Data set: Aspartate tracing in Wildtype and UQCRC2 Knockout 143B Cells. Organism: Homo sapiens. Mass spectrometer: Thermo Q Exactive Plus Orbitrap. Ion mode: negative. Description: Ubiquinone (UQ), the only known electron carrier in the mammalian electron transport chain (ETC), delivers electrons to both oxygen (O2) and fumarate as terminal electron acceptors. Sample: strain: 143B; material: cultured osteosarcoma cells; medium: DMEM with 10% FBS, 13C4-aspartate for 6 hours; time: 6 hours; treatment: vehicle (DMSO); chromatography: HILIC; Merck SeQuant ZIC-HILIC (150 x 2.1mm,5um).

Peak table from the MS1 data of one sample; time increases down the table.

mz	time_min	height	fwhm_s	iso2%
343.075	9.02	3.0e4	7	-
321.087	9.02	2.7e4	29	-
344.032	9.02	2.5e4	19	-
475.098	9.03	2.3e4	20	-
160.060	9.05	1.2e5	11	-
334.125	9.05	8.9e4	13	-
125.898	9.05	8.1e4	11	-
217.082	9.05	7.5e4	13	-
214.188	9.05	2.8e4	13	-
511.124	9.05	2.5e4	11	-
518.069	9.05	2.7e4	10	43
89.042	9.07	1.6e5	10	-
335.003	9.07	1.4e5	9	-
301.052	9.07	1.1e5	10	17
187.024	9.07	1.0e5	19	-
138.046	9.07	7.4e4	14	-
336.998	9.07	5.8e4	10	-
143.034	9.07	4.6e4	43	-
339.016	9.07	4.3e4	9	-
305.066	9.07	4.2e4	9	-
105.033	9.07	3.6e4	66	-
336.000	9.07	3.5e4	10	-
329.060	9.07	3.4e4	9	-
317.038	9.07	2.7e4	9	-
305.078	9.08	7.5e4	9	-
484.118	9.08	4.2e4	9	-
300.049	9.10	1.8e5	14	-
133.026	9.10	8.9e4	16	-
90.045	9.10	6.6e4	7	-
164.070	9.10	5.9e4	102	-
98.965	9.10	4.3e4	29	-
127.896	9.10	3.5e4	7	-
136.862	9.10	3.0e4	7	-
205.960	9.12	1.8e5	16	-
71.012	9.12	1.1e5	39	-
315.096	9.12	5.6e4	11	-
137.039	9.12	4.5e4	10	-
210.971	9.12	3.9e4	9	-
267.072	9.12	3.1e4	13	-
126.091	9.12	2.4e4	20	-
291.063	9.12	1.6e5	9	-
322.982	9.12	5.4e4	11	-
343.117	9.12	3.1e4	10	-
461.083	9.12	2.7e4	11	-
132.034	9.14	1.5e5	10	-
325.000	9.14	1.1e5	9	-
80.964	9.14	1.1e5	33	-
207.955	9.14	7.3e4	14	-
206.958	9.14	7.0e4	13	-
132.036	9.14	5.8e4	10	-
291.050	9.14	5.5e4	10	-
100.932	9.14	4.3e4	7	-
321.984	9.14	3.8e4	10	-
152.070	9.14	3.6e4	29	-
111.080	9.14	3.4e4	9	-
478.090	9.14	3.1e4	7	-
126.018	9.14	2.8e4	9	-
165.054	9.14	2.7e4	9	-
223.926	9.14	2.6e4	13	-
320.987	9.15	1.6e5	9	-
326.996	9.15	3.9e4	11	-
303.023	9.15	2.9e4	10	-
287.037	9.17	9.7e4	7	11
304.060	9.17	6.7e4	13	-
90.046	9.17	6.5e4	6	-
115.919	9.17	4.7e4	12	-
474.146	9.17	4.5e4	13	-
231.955	9.17	4.1e4	10	-
632.267	9.17	3.5e4	17	-
526.132	9.17	3.3e4	10	-
428.026	9.17	3.0e4	14	-
99.924	9.17	2.9e4	13	-
295.076	9.17	2.4e4	10	-
154.011	9.19	1.1e5	14	-
247.093	9.19	6.9e4	14	-
209.973	9.19	5.9e4	17	-
393.094	9.19	5.1e4	14	-
158.024	9.19	4.3e4	10	-
398.985	9.19	4.2e4	12	-
211.968	9.19	3.3e4	7	-
176.023	9.19	2.6e4	9	-
343.019	9.19	2.3e4	11	-
250.021	9.19	2.3e4	10	-
259.022	9.20	1.4e5	10	-
618.252	9.20	2.7e4	12	-
107.035	9.22	1.9e5	7	-
132.055	9.22	1.3e5	7	-
303.035	9.22	8.0e4	14	-
120.055	9.22	5.7e4	7	-
91.029	9.22	5.7e4	7	-
365.048	9.22	4.6e4	11	-
122.035	9.22	4.1e4	6	-
233.978	9.22	3.1e4	9	-
141.018	9.22	2.9e4	14	-
157.113	9.22	2.8e4	12	-
209.117	9.22	2.7e4	6	-
201.076	9.22	2.3e4	10	-
616.149	9.22	4.2e4	14	-
313.044	9.24	1.8e5	12	-
192.017	9.24	1.4e5	13	-
517.112	9.24	7.1e4	14	-
125.899	9.24	7.1e4	12	-
606.114	9.24	6.7e4	13	-
127.014	9.24	4.7e4	19	-
604.130	9.24	4.6e4	13	-
289.995	9.24	4.2e4	9	-
82.040	9.24	3.7e4	7	-
133.086	9.24	3.5e4	23	-
251.976	9.24	3.3e4	12	-
107.043	9.24	3.2e4	6	-
153.054	9.24	2.7e4	32	-
159.029	9.24	2.6e4	16	-
421.064	9.24	1.3e5	10	-
443.046	9.24	3.2e4	10	-
377.033	9.24	2.6e4	9	-
157.115	9.26	7.2e4	20	-
120.979	9.26	5.8e4	14	-
839.091	9.26	4.4e4	12	-
288.005	9.26	4.3e4	13	-
323.028	9.27	1.1e5	18	-
322.044	9.27	8.3e4	13	-
632.099	9.27	2.6e4	10	-
273.038	9.29	9.3e4	16	-
684.051	9.29	8.8e4	12	-
243.098	9.29	6.3e4	20	-
755.074	9.29	4.6e4	16	-
494.047	9.29	4.1e4	16	-
192.102	9.29	3.3e4	12	-
817.110	9.29	3.1e4	10	-
563.068	9.29	3.5e4	17	-
474.059	9.29	2.5e4	10	-
304.038	9.31	4.2e4	14	-
617.058	9.31	4.2e4	14	-
302.028	9.31	3.7e4	8	-
133.065	9.31	3.5e4	29	-
402.008	9.31	3.0e4	12	-
652.152	9.31	2.4e4	7	-
324.010	9.31	2.3e4	15	-
380.026	9.32	8.0e4	10	-
232.010	9.34	7.4e4	11	-
92.024	9.34	6.3e4	22	-
123.055	9.34	6.1e4	7	-
231.997	9.34	5.9e4	12	-
81.044	9.34	4.9e4	35	-
495.182	9.34	4.4e4	11	-
175.024	9.34	3.5e4	15	-
481.166	9.34	3.2e4	13	-
460.086	9.34	3.0e4	12	-
178.883	9.34	2.7e4	9	-
439.085	9.34	2.3e4	9	-
629.060	9.34	3.4e4	22	-
483.041	9.34	2.5e4	10	-
83.024	9.36	1.3e5	20	-
248.957	9.36	8.6e4	9	-
149.046	9.36	6.1e4	25	-
163.061	9.36	6.1e4	30	-
493.026	9.36	3.5e4	12	-
402.990	9.36	2.8e4	7	-
177.091	9.36	2.4e4	7	-
644.030	9.36	3.7e4	20	-
628.057	9.38	1.8e5	20	-
380.944	9.38	1.8e5	9	-
798.052	9.38	3.5e4	6	-
269.916	9.38	3.4e4	10	-
114.935	9.38	3.1e4	7	-
440.911	9.38	2.8e4	9	-
164.107	9.38	2.3e4	6	-
228.957	9.39	1.9e5	14	-
356.999	9.39	3.4e4	10	-
317.027	9.39	3.4e4	7	-
346.893	9.39	2.6e4	12	-
416.966	9.39	2.4e4	10	-
167.056	9.41	1.3e5	25	-
150.039	9.41	5.4e4	16	-
108.020	9.41	3.3e4	6	-
112.050	9.41	3.2e4	23	-
186.157	9.41	3.2e4	16	-
118.021	9.41	3.0e4	10	-
444.102	9.41	2.5e4	12	-
105.054	9.41	2.5e4	7	-
214.188	9.41	2.3e4	10	-
178.086	9.41	2.3e4	6	-
477.078	9.43	7.0e4	13	-
131.089	9.43	6.0e4	74	-
125.899	9.43	5.8e4	6	-
96.976	9.43	5.5e4	46	-
511.107	9.43	5.5e4	16	-
360.970	9.43	5.0e4	10	-
328.981	9.43	3.8e4	10	-
161.008	9.43	3.0e4	7	-
247.967	9.43	2.3e4	7	-
363.098	9.44	6.6e4	15	-
445.122	9.44	6.1e4	10	-
274.104	9.46	1.3e5	15	-
251.003	9.46	5.1e4	11	-
77.968	9.46	4.0e4	19	-
402.922	9.46	3.6e4	13	-
99.080	9.46	3.2e4	12	-
144.073	9.46	3.1e4	36	-
149.060	9.46	3.0e4	7	-
